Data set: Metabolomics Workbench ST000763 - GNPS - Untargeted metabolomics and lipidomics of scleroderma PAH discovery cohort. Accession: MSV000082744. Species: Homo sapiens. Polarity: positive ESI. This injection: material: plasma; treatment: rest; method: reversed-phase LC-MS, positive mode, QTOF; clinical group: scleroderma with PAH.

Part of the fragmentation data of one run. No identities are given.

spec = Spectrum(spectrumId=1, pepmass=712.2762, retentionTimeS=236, Mz=[55.0587, 100.1132, 652.1266, 652.1500, 668.3536, 695.3710, 712.2748], rel=[1, 25, 30, 3, 2, 2, 100])

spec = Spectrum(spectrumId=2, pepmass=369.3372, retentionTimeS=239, Mz=[57.0767, 85.0697, 100.1105, 102.1268, 197.1277, 214.1539, 268.1314, 270.1517, 285.2836, 310.1754, 324.3241, 351.2163, 352.1731, 369.3316], rel=[16, 4, 22, 11, 8, 16, 13, 18, 9, 24, 100, 20, 31, 67])

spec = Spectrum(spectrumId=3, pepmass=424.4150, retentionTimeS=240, Mz=[57.0708, 83.0881, 89.0621, 100.1117, 133.0947, 208.1645, 239.1491, 325.1642, 325.2831, 337.2191, 364.2590, 407.3510, 424.4185], rel=[2, 9, 9, 100, 8, 13, 32, 5, 52, 8, 6, 18, 84])

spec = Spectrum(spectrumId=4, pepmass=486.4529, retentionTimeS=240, Mz=[88.0742, 88.1126, 100.1144, 387.1768, 399.2475, 486.4501], rel=[13, 49, 77, 13, 47, 100])

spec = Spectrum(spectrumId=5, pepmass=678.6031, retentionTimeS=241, Mz=[55.0582, 83.0873, 100.1137, 184.0779, 435.3542, 582.4327, 617.1859, 618.1834, 618.2049, 618.4110, 618.4559, 620.4476, 678.6113], rel=[2, 2, 34, 8, 3, 2, 10, 22, 3, 15, 2, 2, 100])

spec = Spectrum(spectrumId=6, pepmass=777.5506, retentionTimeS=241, Mz=[100.1115, 163.1139, 178.1143, 184.0743, 219.1695, 219.1802, 220.1745, 309.1794, 386.3373, 600.2590, 616.1605, 616.1783, 617.1730, 617.1946, 618.1566, 618.1754, 618.2067, 648.3317, 656.3040, 656.3193, 673.3905, 692.3885, 695.3758, 717.2706, 717.2965, 717.3230, 717.3553, 717.4061, 759.4847, 759.5646, 775.1124, 777.5581], rel=[3, 2, 1, 6, 2, 4, 4, 1, 5, 1, 2, 2, 7, 4, 6, 13, 8, 4, 3, 1, 2, 1, 1, 3, 4, 1, 7, 3, 2, 1, 1, 100])

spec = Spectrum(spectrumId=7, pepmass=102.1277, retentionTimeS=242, Mz=[57.0702, 58.0678, 60.0475, 60.0837, 61.0778, 74.0975, 84.0857, 102.1295], rel=[2, 8, 59, 15, 1, 5, 2, 100])

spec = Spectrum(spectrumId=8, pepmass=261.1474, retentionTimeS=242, Mz=[98.9754, 99.9798, 128.9617, 139.0073, 140.0002, 140.0072, 140.9636, 141.0074, 158.9973, 159.0207, 159.0322, 159.9988, 160.0127, 160.0367, 162.0383, 201.0327, 201.0542, 219.0827, 220.0552], rel=[100, 51, 2, 3, 16, 31, 10, 42, 29, 5, 8, 11, 3, 12, 3, 8, 19, 9, 9])

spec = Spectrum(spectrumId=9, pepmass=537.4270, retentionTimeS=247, Mz=[59.0642, 151.0772, 281.0450, 477.2048, 477.3110, 537.4264], rel=[22, 4, 2, 7, 31, 100])

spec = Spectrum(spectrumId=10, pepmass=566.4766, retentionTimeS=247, Mz=[88.0780, 88.1124, 100.1123, 133.1040, 147.1229, 153.0512, 161.1326, 175.1441, 243.2056, 251.1641, 279.1929, 307.2337, 335.2586, 369.3521, 391.3401, 419.3519, 479.3743, 549.4800, 566.4741], rel=[5, 14, 3, 2, 3, 4, 4, 2, 4, 3, 4, 5, 2, 100, 2, 9, 48, 2, 37])

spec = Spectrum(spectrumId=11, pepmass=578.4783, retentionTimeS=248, Mz=[100.1134, 151.0760, 153.0519, 165.0910, 237.1494, 251.1634, 265.1795, 279.1976, 293.2093, 307.2251, 321.2438, 335.2562, 391.3190, 419.3527, 461.3608, 479.3727, 525.4649, 543.4787, 561.4893, 578.4777], rel=[7, 2, 4, 3, 2, 2, 4, 5, 3, 4, 4, 5, 5, 21, 16, 100, 3, 11, 32, 82])

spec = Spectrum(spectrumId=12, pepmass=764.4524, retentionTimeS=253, Mz=[100.1127, 119.0878, 133.0647, 187.1039, 235.1521, 237.1652, 251.1434, 259.0935, 261.1143, 279.1175, 307.1160, 369.2274, 397.2058, 411.1816, 413.1863, 429.1891, 441.1945, 531.2750, 545.2535, 579.5383, 616.1473, 616.1784, 617.1810, 665.3467, 704.1971, 704.3696, 764.4507], rel=[5, 4, 7, 1, 2, 6, 1, 1, 1, 5, 5, 1, 1, 7, 1, 2, 8, 6, 6, 1, 1, 3, 12, 24, 1, 2, 100])

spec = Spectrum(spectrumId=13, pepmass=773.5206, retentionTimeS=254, Mz=[184.0735, 185.0774, 383.3349, 614.1838, 614.2184, 669.4924, 674.1953, 713.4203, 729.3586, 773.5284], rel=[3, 1, 1, 19, 4, 1, 3, 3, 1, 100])

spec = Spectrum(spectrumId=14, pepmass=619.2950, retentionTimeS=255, Mz=[117.0135, 117.0178, 305.1002, 436.8430, 559.1071, 559.1688, 560.1472, 560.1789, 563.2225, 563.2447, 589.2879, 619.2904], rel=[1, 1, 2, 1, 2, 1, 5, 1, 3, 2, 23, 100])

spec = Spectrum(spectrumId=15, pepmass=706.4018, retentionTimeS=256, Mz=[88.0757, 88.1155, 100.1139, 184.0725, 607.3257, 646.1875, 706.4084], rel=[26, 37, 7, 5, 8, 4, 100])

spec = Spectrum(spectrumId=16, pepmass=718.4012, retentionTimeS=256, Mz=[100.1125, 184.0727, 614.1771, 616.1945, 617.1671, 617.1899, 619.1804, 622.1772, 658.3677, 701.2189, 718.3974], rel=[13, 4, 2, 2, 2, 2, 7, 4, 1, 1, 100])

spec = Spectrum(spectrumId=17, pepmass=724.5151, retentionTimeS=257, Mz=[59.0614, 88.1155, 100.1120, 119.0816, 184.0725, 211.2019, 357.2702, 473.3341, 491.3312, 625.3868, 639.4243, 664.3603, 724.5152], rel=[2, 2, 2, 2, 3, 1, 3, 1, 3, 2, 2, 2, 100])

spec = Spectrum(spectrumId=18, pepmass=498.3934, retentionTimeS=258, Mz=[55.0555, 83.0887, 100.1128, 199.0716, 299.1670, 344.9323, 372.9712, 378.2918, 385.0085, 399.2472, 498.3911], rel=[2, 6, 35, 8, 25, 9, 53, 3, 3, 100, 63])

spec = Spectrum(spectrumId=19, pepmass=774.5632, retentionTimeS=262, Mz=[184.0728, 756.5533, 774.5572], rel=[21, 68, 100])

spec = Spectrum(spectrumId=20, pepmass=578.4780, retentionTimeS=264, Mz=[100.1128, 147.1159, 245.2279, 263.2388, 279.2314, 293.2388, 295.2608, 307.2654, 360.3290, 377.3421, 405.3722, 417.3646, 419.3496, 427.3567, 449.3609, 461.3622, 463.3784, 477.4002, 479.1898, 479.3714, 491.4026, 518.3051, 525.4610, 543.4766, 561.4866], rel=[7, 2, 2, 2, 7, 2, 2, 4, 4, 3, 3, 3, 9, 2, 3, 7, 2, 2, 2, 18, 3, 7, 11, 22, 100])

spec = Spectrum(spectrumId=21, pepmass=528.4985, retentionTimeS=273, Mz=[55.0590, 83.0856, 100.1134, 411.3926, 528.4980], rel=[1, 6, 44, 7, 100])

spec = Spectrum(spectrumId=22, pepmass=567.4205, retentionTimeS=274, Mz=[81.0692, 104.1060, 133.0992, 137.0966, 143.0871, 147.1147, 157.1007, 159.1151, 171.1247, 175.1463, 183.1185, 191.1471, 195.1150, 403.3055, 429.3160, 549.3941, 549.4174, 567.4169], rel=[3, 1, 11, 5, 3, 3, 2, 4, 2, 1, 8, 4, 4, 4, 5, 6, 10, 100])

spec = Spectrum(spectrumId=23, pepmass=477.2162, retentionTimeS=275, Mz=[57.0729, 147.1171, 159.0821, 213.1644, 215.1448, 223.0540, 241.0688, 243.1764, 271.2068, 279.1156, 305.0354, 335.1779, 361.0977, 417.1588, 477.2171], rel=[2, 3, 2, 2, 9, 17, 3, 7, 17, 25, 15, 48, 36, 100, 4])

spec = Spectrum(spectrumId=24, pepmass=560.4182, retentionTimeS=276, Mz=[88.0778, 88.1135, 100.1120, 361.1954, 417.1512, 473.3112], rel=[19, 59, 9, 100, 41, 68])

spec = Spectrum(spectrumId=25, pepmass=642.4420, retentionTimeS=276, Mz=[119.0863, 456.1399, 457.1310, 505.3506, 511.1895, 512.1942, 513.2004, 568.2621, 569.2619, 624.3231, 625.3230, 625.4148, 642.4406], rel=[2, 3, 3, 3, 3, 9, 9, 3, 11, 3, 100, 11, 4])

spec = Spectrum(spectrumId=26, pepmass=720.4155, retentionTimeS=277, Mz=[55.0579, 83.0872, 100.1136, 433.1534, 509.1860, 565.2489, 621.3107, 718.1165, 720.4138], rel=[1, 2, 20, 1, 1, 1, 19, 2, 100])

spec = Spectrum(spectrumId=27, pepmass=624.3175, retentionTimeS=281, Mz=[215.1487, 215.1695, 216.1470, 217.1478, 223.0502, 224.0565, 225.0603, 226.0576, 241.0598, 272.2145, 273.2170, 274.2163, 279.1155, 280.1197, 281.1185, 282.1271, 335.1807, 336.1830, 337.1837, 338.1878, 379.0976, 398.0696, 399.0642, 400.0791, 435.1568, 436.1636, 454.1250, 455.1354, 456.1336, 510.1911, 511.1894, 512.1960, 566.2543, 567.2607, 568.2584, 624.3206], rel=[1, 1, 1, 1, 2, 3, 2, 1, 1, 2, 2, 1, 1, 2, 2, 1, 1, 2, 2, 1, 1, 1, 1, 1, 1, 1, 1, 5, 4, 3, 11, 17, 1, 4, 13, 100])

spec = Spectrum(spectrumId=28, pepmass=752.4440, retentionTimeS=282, Mz=[86.1013, 132.1139, 132.1390, 184.0770, 621.2964, 621.3228, 701.7617, 752.4413], rel=[3, 4, 87, 2, 3, 2, 3, 100])

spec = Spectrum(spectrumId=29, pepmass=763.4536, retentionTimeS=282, Mz=[143.1198, 143.1547, 616.1779, 703.2932, 719.3150, 722.2562, 763.4546], rel=[6, 100, 3, 13, 2, 2, 45])

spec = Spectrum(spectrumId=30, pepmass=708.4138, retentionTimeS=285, Mz=[88.0773, 88.1136, 509.1857, 565.2492, 621.3101, 706.1349], rel=[11, 100, 8, 7, 72, 6])

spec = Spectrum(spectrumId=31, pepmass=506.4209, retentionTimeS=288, Mz=[70.0661, 88.0768, 88.1135, 100.1107, 278.1655, 321.0194, 377.0783, 405.1755, 405.2274, 407.2423, 423.1641, 423.2454, 446.2305, 446.2641, 471.2256, 489.2112, 489.2385], rel=[3, 100, 99, 7, 2, 2, 3, 3, 3, 7, 3, 6, 5, 2, 2, 10, 2])

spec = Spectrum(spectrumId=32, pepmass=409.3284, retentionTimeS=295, Mz=[149.0247, 150.0262, 165.0890, 233.1499, 279.1703, 279.1967, 326.2231, 331.9481, 349.0618, 392.2876], rel=[100, 36, 16, 12, 4, 7, 5, 5, 10, 43])

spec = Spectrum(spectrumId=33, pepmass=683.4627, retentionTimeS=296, Mz=[59.0603, 59.0690, 511.1999, 567.2518, 610.3091, 622.3028, 623.2838, 623.3160, 623.3460, 623.4326, 666.3159, 666.3414, 683.4685], rel=[8, 2, 4, 12, 2, 11, 6, 75, 3, 20, 7, 2, 100])

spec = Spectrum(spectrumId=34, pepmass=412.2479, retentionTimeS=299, Mz=[55.0575, 83.0873, 100.1130, 412.2461], rel=[6, 9, 98, 100])

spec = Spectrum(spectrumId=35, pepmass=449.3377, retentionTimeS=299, Mz=[59.0634, 345.1044, 350.1979, 366.1923, 449.3378], rel=[69, 6, 9, 10, 100])

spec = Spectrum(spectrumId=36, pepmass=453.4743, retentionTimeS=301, Mz=[88.1198, 100.1101, 100.1183, 370.1501, 393.3048], rel=[5, 25, 22, 43, 100])

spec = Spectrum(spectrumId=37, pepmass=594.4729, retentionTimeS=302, Mz=[83.0856, 100.1125, 487.0421, 594.4718], rel=[3, 22, 38, 100])

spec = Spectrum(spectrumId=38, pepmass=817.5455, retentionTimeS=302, Mz=[163.1111, 179.1087, 184.0740, 219.1736, 364.1821, 444.2090, 470.2252, 470.2464, 475.2611, 503.2924, 503.3110, 526.3019, 576.2674, 632.3331, 638.4539, 638.4646, 670.3898, 688.3962, 697.5226, 713.4882, 713.5140, 744.4247, 744.4593, 755.4924, 757.5379, 759.5583, 800.5189, 800.5490, 817.5570], rel=[5, 1, 5, 9, 4, 2, 5, 1, 2, 7, 4, 4, 12, 22, 2, 1, 1, 43, 1, 11, 3, 1, 17, 2, 7, 2, 6, 2, 100])

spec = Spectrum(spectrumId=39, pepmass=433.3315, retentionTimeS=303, Mz=[57.0740, 71.0882, 85.1026, 99.1180, 127.1515, 149.0243, 275.1609, 289.1855, 307.1780, 433.3359], rel=[12, 23, 18, 3, 5, 46, 16, 14, 12, 100])

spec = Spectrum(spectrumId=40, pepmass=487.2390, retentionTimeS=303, Mz=[147.0205, 147.1163, 165.0362, 210.9921, 223.0477, 228.9993, 305.0358, 361.0918, 417.1563, 487.2390], rel=[11, 3, 4, 3, 5, 5, 3, 13, 100, 45])
